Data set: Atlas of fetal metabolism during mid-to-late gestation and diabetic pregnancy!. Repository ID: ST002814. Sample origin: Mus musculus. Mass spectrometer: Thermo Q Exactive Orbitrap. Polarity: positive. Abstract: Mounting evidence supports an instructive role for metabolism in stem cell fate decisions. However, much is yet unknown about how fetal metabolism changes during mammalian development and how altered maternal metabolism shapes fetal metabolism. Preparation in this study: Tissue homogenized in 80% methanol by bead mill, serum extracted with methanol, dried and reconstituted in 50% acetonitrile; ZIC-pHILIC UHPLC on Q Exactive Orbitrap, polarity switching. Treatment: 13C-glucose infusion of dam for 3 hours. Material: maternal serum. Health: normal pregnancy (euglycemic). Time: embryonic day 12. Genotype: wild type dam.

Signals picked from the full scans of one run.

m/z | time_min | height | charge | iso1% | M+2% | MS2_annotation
206.0622 | 7.17 | 3.8e5 | 1 | 20 | 30 |
309.1282 | 7.22 | 1.7e7 | - | - | - |
310.1316 | 7.22 | 7.3e6 | - | - | - |
311.1348 | 7.22 | 5.0e6 | - | - | - |
291.1176 | 7.22 | 3.4e5 | - | - | - |
332.1135 | 7.22 | 3.3e5 | - | - | - |
90.0553 | 7.27 | 7.8e6 | 1 | 11 | 7 |
315.1482 | 7.27 | 4.4e6 | 1 | 18 | 10 |
312.1382 | 7.27 | 3.2e6 | - | - | - |
313.1417 | 7.27 | 1.3e6 | - | - | - |
93.0653 | 7.27 | 1.3e6 | - | - | - |
132.0711 | 7.27 | 1.3e6 | - | - | - |
132.1156 | 7.27 | 1.1e6 | 1 | 9 | - |
314.1449 | 7.27 | 7.9e5 | - | - | - |
331.1100 | 7.27 | 7.9e5 | - | - | - |
132.0864 | 7.27 | 5.4e5 | - | - | - |
103.1232 | 7.27 | 4.5e5 | - | - | - |
148.0034 | 7.27 | 4.0e5 | - | - | - |
132.0765 | 7.32 | 2.1e8 | 1 | 0 | - |
133.0798 | 7.32 | 1.1e7 | 1 | 5 | 1 |
215.0690 | 7.32 | 6.5e5 | 1 | 13 | - |
263.1454 | 7.32 | 5.5e5 | - | - | - |
114.0662 | 7.32 | 3.4e5 | - | - | - |
147.0760 | 7.38 | 1.3e8 | - | - | - |
130.0499 | 7.38 | 1.7e7 | - | - | - |
126.0219 | 7.38 | 4.8e6 | 1 | 2 | 4 |
131.0532 | 7.38 | 3.4e6 | 1 | 11 | 2 |
133.0736 | 7.38 | 2.3e6 | 1 | 6 | - |
132.1165 | 7.38 | 2.1e6 | 1 | 5 | - |
132.0925 | 7.38 | 2.1e6 | - | - | - |
230.0951 | 7.38 | 1.7e6 | 1 | 10 | 4 | Ergothioneine, C9H15N3O2S [M+H]+
132.0591 | 7.38 | 1.6e6 | 1 | 5 | - |
148.0732 | 7.38 | 9.8e5 | - | - | - |
132.0832 | 7.38 | 5.6e5 | - | - | - |
132.0621 | 7.38 | 5.0e5 | 1 | 17 | - |
251.0357 | 7.38 | 4.3e5 | - | - | - |
132.0355 | 7.42 | 1.5e6 | 1 | 6 | - |
147.0695 | 7.42 | 9.3e5 | - | - | - |
129.0658 | 7.42 | 4.4e5 | - | - | - |
132.0968 | 7.42 | 4.0e5 | - | - | - |
143.0483 | 7.42 | 3.5e5 | - | - | - |
132.0887 | 7.42 | 3.3e5 | - | - | - |
147.0952 | 7.47 | 1.6e6 | 1 | 18 | 10 |
132.0938 | 7.47 | 1.6e6 | - | - | - |
147.0297 | 7.47 | 1.1e6 | 1 | 10 | 10 |
147.0582 | 7.47 | 8.4e5 | - | - | - |
147.0522 | 7.47 | 3.7e5 | - | - | - |
101.0712 | 7.47 | 3.6e5 | - | - | - |
148.0793 | 7.52 | 2.7e7 | - | - | - |
149.0827 | 7.52 | 1.7e7 | - | - | - |
150.0860 | 7.52 | 5.4e6 | 1 | 10 | 4 | C4H12N3O3+
132.0568 | 7.52 | 2.9e6 | - | - | - |
190.1181 | 7.52 | 2.4e6 | 1 | 8 | - |
147.1228 | 7.52 | 1.6e6 | 1 | 18 | 12 |
293.1446 | 7.52 | 1.3e6 | 1 | 31 | 23 |
147.0703 | 7.52 | 1.0e6 | - | - | - |
147.0824 | 7.52 | 8.1e5 | - | - | - |
147.0812 | 7.52 | 7.1e5 | - | - | - |
338.1544 | 7.52 | 4.8e5 | - | - | - |
147.1002 | 7.52 | 3.7e5 | - | - | - |
169.0579 | 7.57 | 1.6e6 | 1 | 17 | 10 | C5H10N2O3 [M+Na]+
147.0557 | 7.57 | 1.4e6 | 1 | 17 | 11 |
133.0601 | 7.57 | 1.3e6 | 1 | 10 | - |
147.0276 | 7.57 | 9.9e5 | 1 | 11 | 13 |
84.0448 | 7.57 | 5.5e5 | - | - | - |
147.0843 | 7.57 | 3.3e5 | - | - | - |
268.1018 | 7.62 | 6.6e5 | - | - | - |
146.0922 | 7.62 | 3.9e5 | - | - | - |
147.1247 | 7.67 | 7.3e5 | - | - | - |
358.1629 | 7.67 | 4.0e5 | 1 | 24 | 13 |
295.1127 | 7.67 | 3.2e5 | 1 | 30 | 16 |
446.1854 | 7.72 | 2.8e6 | 1 | 17 | 4 | C16H32NO13+
511.1069 | 7.72 | 4.1e5 | 1 | 36 | 21 |
208.1175 | 7.72 | 3.7e5 | - | - | - |
219.0970 | 7.77 | 3.0e5 | 1 | 20 | - |
217.0814 | 7.82 | 9.1e5 | 1 | 8 | - |
190.0706 | 7.82 | 5.6e5 | 1 | 21 | 13 |
120.0655 | 7.82 | 3.1e5 | - | - | - |
293.0969 | 7.88 | 6.2e7 | 1 | 10 | 2 | EDTA, C10H16N2O8 [M+H]+
331.0439 | 7.88 | 3.2e7 | 1 | 10 | 2 |
372.0703 | 7.88 | 4.2e6 | 1 | 13 | 2 |
599.6131 | 7.88 | 2.7e6 | 3 | 89 | - |
288.0741 | 7.88 | 2.5e6 | 1 | 26 | 15 |
661.0806 | 7.88 | 2.0e6 | 1 | 22 | 6 |
898.9162 | 7.88 | 7.7e5 | 2 | 92 | - |
496.0623 | 7.88 | 7.4e5 | 2 | 36 | - |
335.0366 | 7.88 | 6.8e5 | 1 | 13 | - |
349.0544 | 7.88 | 6.0e5 | 1 | 10 | - |
160.0601 | 7.88 | 4.5e5 | - | - | - |
308.0901 | 7.88 | 4.3e5 | 1 | 13 | - |
315.0670 | 7.93 | 3.4e6 | 1 | 18 | 14 |
106.0501 | 7.93 | 1.3e6 | 1 | 7 | - |
436.0863 | 7.93 | 3.5e5 | 1 | 19 | - |
645.1032 | 7.93 | 3.1e5 | 1 | 29 | 21 |
315.0788 | 7.98 | 8.3e6 | 1 | 10 | 2 |
148.0601 | 7.98 | 1.7e6 | 1 | 15 | 7 | glutamic acid, C5H9NO4 [M+H]+
293.0449 | 7.98 | 3.0e5 | 1 | 13 | - |
176.1026 | 8.03 | 2.0e7 | - | - | - | Citrulline, C6H13N3O3 [M+H]+
184.0730 | 8.03 | 2.8e6 | 1 | 5 | - | C5H15NO4P [M]+
177.1059 | 8.14 | 4.9e6 | - | - | - |
159.0761 | 8.14 | 3.3e6 | 1 | 21 | 5 |
178.1094 | 8.14 | 1.3e6 | - | - | - |
118.0612 | 8.14 | 8.1e5 | 1 | 6 | - |
179.1127 | 8.14 | 3.2e5 | 1 | 15 | - |
162.0758 | 8.19 | 9.7e5 | 1 | 7 | 33 |
355.0103 | 8.25 | 1.4e6 | 1 | 10 | 54 |
359.0058 | 8.25 | 4.9e5 | 1 | 13 | - |
350.0143 | 8.36 | 8.0e5 | 1 | 10 | 2 |
173.0207 | 8.36 | 3.2e5 | - | - | - |
276.1182 | 8.42 | 2.6e6 | 1 | 28 | 18 | C10H18N3O6+
192.0321 | 8.47 | 5.3e5 | 1 | 16 | 6 |
212.0431 | 8.53 | 4.4e5 | 1 | 5 | - |
176.0663 | 8.53 | 4.4e5 | 1 | 13 | - |
241.0305 | 8.53 | 4.3e5 | 1 | 6 | 9 | Cystine, C6H12N2O4S2 [M+H]+
323.1803 | 8.64 | 9.9e5 | 1 | 32 | 16 |
309.1647 | 8.75 | 2.0e6 | 1 | 31 | 16 | C12H25N2O7+
234.0765 | 8.75 | 5.7e5 | 1 | 8 | 5 |
315.1848 | 8.75 | 4.8e5 | 1 | 6 | - |
142.0262 | 8.87 | 3.0e5 | - | - | - |
223.0919 | 8.92 | 4.6e5 | 1 | 27 | 15 |
315.0790 | 8.92 | 3.2e5 | - | - | - |
263.0859 | 8.98 | 4.9e5 | - | - | - | C9H15N2O7+
293.0972 | 9.04 | 1.4e6 | 1 | 10 | 2 | EDTA, C10H16N2O8 [M+H]+
198.0970 | 9.09 | 3.6e5 | 1 | 9 | - |
337.1709 | 9.37 | 8.9e6 | 1 | 33 | 18 |
309.1648 | 9.37 | 3.1e6 | 1 | 31 | 17 | C12H25N2O7+
343.1910 | 9.37 | 2.1e6 | 1 | 9 | 2 |
340.1809 | 9.37 | 9.8e5 | 1 | 26 | 26 |
315.1850 | 9.37 | 7.7e5 | 1 | 7 | - |
295.1493 | 9.37 | 7.0e5 | 1 | 29 | 19 |
104.1072 | 9.42 | 2.4e6 | 1 | 9 | - |
312.1748 | 9.42 | 3.3e5 | 1 | 28 | 26 |
104.1072 | 9.53 | 4.0e6 | 1 | 6 | - |
175.1439 | 9.59 | 8.2e5 | 1 | 8 | 1 |
203.1500 | 9.99 | 2.3e6 | 1 | 8 | 1 | C8H19N4O2+
100.1124 | 10.27 | 3.6e5 | 1 | 7 | - | C6H14N+
248.0211 | 10.49 | 4.7e5 | - | - | - |
280.2627 | 10.49 | 3.7e5 | 1 | 20 | - |
133.0276 | 10.49 | 3.0e5 | - | - | - |
189.1594 | 10.66 | 4.7e5 | 1 | 10 | - | C9H21N2O2+
210.0605 | 10.71 | 2.1e6 | 1 | 24 | 13 |
215.0156 | 10.77 | 2.2e6 | 1 | 24 | 13 |
297.0559 | 10.77 | 3.7e5 | 1 | 31 | 13 |
191.1386 | 10.83 | 5.6e5 | 1 | 7 | - |
133.0970 | 10.93 | 1.7e6 | 1 | 8 | 2 |
116.0707 | 10.93 | 4.1e5 | 1 | 8 | 1 | C5H9NO2 [M+H]+
161.1281 | 11.34 | 2.7e6 | 1 | 8 | - | N-Methyllysine, C7H16N2O2 [M+H]+
177.1019 | 11.57 | 1.6e6 | 1 | 11 | - |
160.0754 | 11.57 | 1.3e6 | 1 | 11 | - |
147.0936 | 12.03 | 3.7e5 | 1 | 7 | - |
147.1124 | 12.08 | 3.7e7 | 1 | 7 | 1 |
130.0861 | 12.08 | 2.2e6 | 1 | 8 | 1 | C6H12NO2+
169.0944 | 12.08 | 1.5e6 | - | - | - |
293.2174 | 12.08 | 1.2e6 | 1 | 14 | 1 |
358.1994 | 12.08 | 7.6e5 | 1 | 15 | 4 |
147.0648 | 12.14 | 3.7e5 | 1 | 6 | - |
147.1322 | 12.19 | 3.4e5 | 1 | 6 | - |
175.1186 | 12.59 | 2.4e7 | 1 | 9 | 1 |
197.1005 | 12.59 | 4.4e5 | 1 | 8 | - | Arginine, C6H14N4O2 [M+Na]+
176.1162 | 12.65 | 3.5e5 | 1 | 12 | - |
189.1343 | 13.05 | 2.8e6 | 1 | 8 | - | Homoarginine, C7H16N4O2 [M+H]+
282.2784 | 13.28 | 4.5e5 | 1 | 19 | - |
280.2627 | 13.28 | 3.8e5 | 1 | 18 | - |
212.0946 | 14.17 | 4.5e6 | - | - | - | C7H18NO4S+
104.0709 | 14.17 | 4.4e5 | - | - | - |
213.0980 | 15.21 | 3.3e5 | - | - | - |
128.9691 | 16.48 | 4.4e5 | - | - | - |
128.9564 | 16.58 | 7.5e5 | - | - | - |
128.9693 | 16.58 | 7.1e5 | - | - | - |
128.9590 | 16.58 | 5.8e5 | - | - | - |
128.9913 | 16.58 | 5.2e5 | - | - | - |
128.9140 | 16.58 | 5.1e5 | - | - | - |
169.0032 | 16.58 | 3.1e5 | - | - | - |
128.9533 | 16.63 | 6.3e7 | 1 | 1 | 1 |
168.9456 | 16.63 | 3.4e7 | 1 | 1 | 1 |
234.9172 | 16.63 | 1.9e7 | 1 | 2 | 1 |
296.9173 | 16.63 | 1.3e7 | 1 | 3 | 2 |
274.9095 | 16.63 | 1.1e7 | 1 | 2 | 1 |
318.8992 | 16.63 | 9.2e6 | 1 | 4 | 2 |
380.8993 | 16.63 | 6.7e6 | 1 | 5 | 3 |
274.9353 | 16.63 | 5.0e6 | 1 | 3 | 2 |
526.8818 | 16.63 | 5.0e6 | 1 | 7 | 4 |
358.9174 | 16.63 | 4.6e6 | 1 | 5 | 3 |
212.9353 | 16.63 | 4.2e6 | 1 | 2 | 1 |
340.8810 | 16.63 | 4.2e6 | 1 | 3 | 2 |
402.8813 | 16.63 | 3.2e6 | 1 | 4 | 3 |
464.8816 | 16.63 | 2.9e6 | 1 | 6 | 3 |
548.8637 | 16.63 | 2.8e6 | 1 | 8 | 4 |
252.9276 | 16.63 | 2.7e6 | 1 | 3 | 2 |
106.9717 | 16.63 | 2.6e6 | 1 | 1 | 1 |
486.8634 | 16.63 | 2.2e6 | 1 | 6 | 2 |
632.8457 | 16.63 | 2.2e6 | 1 | 9 | 4 |
610.8639 | 16.63 | 1.9e6 | 1 | 9 | 4 |
380.8736 | 16.63 | 1.9e6 | 1 | 4 | 2 |
716.8277 | 16.63 | 1.8e6 | 1 | 10 | 4 |
442.8996 | 16.63 | 1.7e6 | 1 | 6 | 3 |
424.8632 | 16.63 | 1.7e6 | 1 | 5 | 2 |
694.8458 | 16.63 | 1.4e6 | 1 | 10 | 5 |
570.8455 | 16.63 | 1.3e6 | 1 | 8 | 4 |
446.8450 | 16.63 | 1.2e6 | 1 | 7 | 3 |
800.8099 | 16.63 | 1.1e6 | 1 | 13 | 6 |
654.8276 | 16.63 | 9.5e5 | 1 | 10 | 6 |
778.8279 | 16.63 | 7.7e5 | 1 | 13 | 5 |
884.7923 | 16.63 | 7.6e5 | 1 | 11 | 5 |
208.9380 | 16.63 | 7.3e5 | - | - | - |
508.8454 | 16.63 | 6.5e5 | 1 | 6 | 4 |
592.8271 | 16.63 | 5.3e5 | 1 | 9 | - |
738.8097 | 16.63 | 5.1e5 | 1 | 14 | - |
676.8095 | 16.63 | 5.1e5 | 1 | 10 | 5 |
590.8548 | 16.63 | 4.7e5 | 1 | 10 | - |
621.8548 | 16.63 | 4.5e5 | 1 | 12 | - |
674.8369 | 16.63 | 4.5e5 | 1 | 13 | - |
663.8460 | 16.63 | 4.0e5 | 1 | 13 | - |
486.8379 | 16.63 | 3.8e5 | - | - | - |
705.8368 | 16.63 | 3.6e5 | 1 | 14 | - |
552.8091 | 16.63 | 3.6e5 | - | - | - |
968.7743 | 16.63 | 3.6e5 | 1 | 14 | - |
862.8101 | 16.63 | 3.5e5 | 1 | 14 | - |
579.8638 | 16.63 | 3.4e5 | 1 | 14 | - |
822.7918 | 16.63 | 3.3e5 | 1 | 13 | - |
614.8093 | 16.63 | 3.1e5 | - | - | - |
105.0425 | 16.63 | 3.1e5 | - | - | - |
601.8455 | 16.63 | 3.0e5 | - | - | - |
758.8189 | 16.63 | 3.0e5 | - | - | - |
128.9683 | 16.69 | 6.2e5 | - | - | - |
128.9926 | 16.69 | 6.1e5 | - | - | - |
168.9692 | 16.69 | 3.4e5 | - | - | - |
530.8276 | 16.69 | 3.3e5 | - | - | - |
128.9482 | 16.69 | 3.3e5 | - | - | - |
128.9154 | 16.74 | 4.0e5 | - | - | - |
128.9387 | 16.85 | 3.6e5 | - | - | - |
250.8910 | 16.96 | 8.8e5 | 1 | 2 | 7 |
312.8911 | 16.96 | 4.8e5 | 1 | 4 | 7 |
290.8833 | 16.96 | 4.1e5 | - | - | - |
334.8729 | 16.96 | 3.1e5 | - | - | - |
144.9271 | 17.02 | 5.3e6 | 1 | 1 | 7 |
184.9196 | 17.02 | 1.8e6 | 1 | 1 | 6 |
160.9010 | 17.08 | 6.4e5 | - | - | - |
78.9561 | 17.08 | 6.1e5 | - | - | - |
112.9798 | 17.08 | 5.7e5 | - | - | - |
152.9719 | 17.08 | 3.3e5 | - | - | - |
250.0503 | 17.60 | 3.2e5 | 1 | 8 | 8 | C7H17KNO4S+
276.1951 | 22.88 | 9.6e5 | 1 | 18 | - | C17H26NO2+
234.0766 | 22.88 | 5.6e5 | 1 | 7 | - |
296.2576 | 22.88 | 5.4e5 | 1 | 19 | - | C18H34NO2+
279.1584 | 22.88 | 3.2e5 | 1 | 16 | - |
228.1954 | 22.94 | 3.6e5 | 1 | 13 | - | C13H26NO2+
202.1797 | 23.16 | 6.0e5 | 1 | 11 | - |
274.2731 | 23.16 | 3.9e5 | 1 | 17 | - |
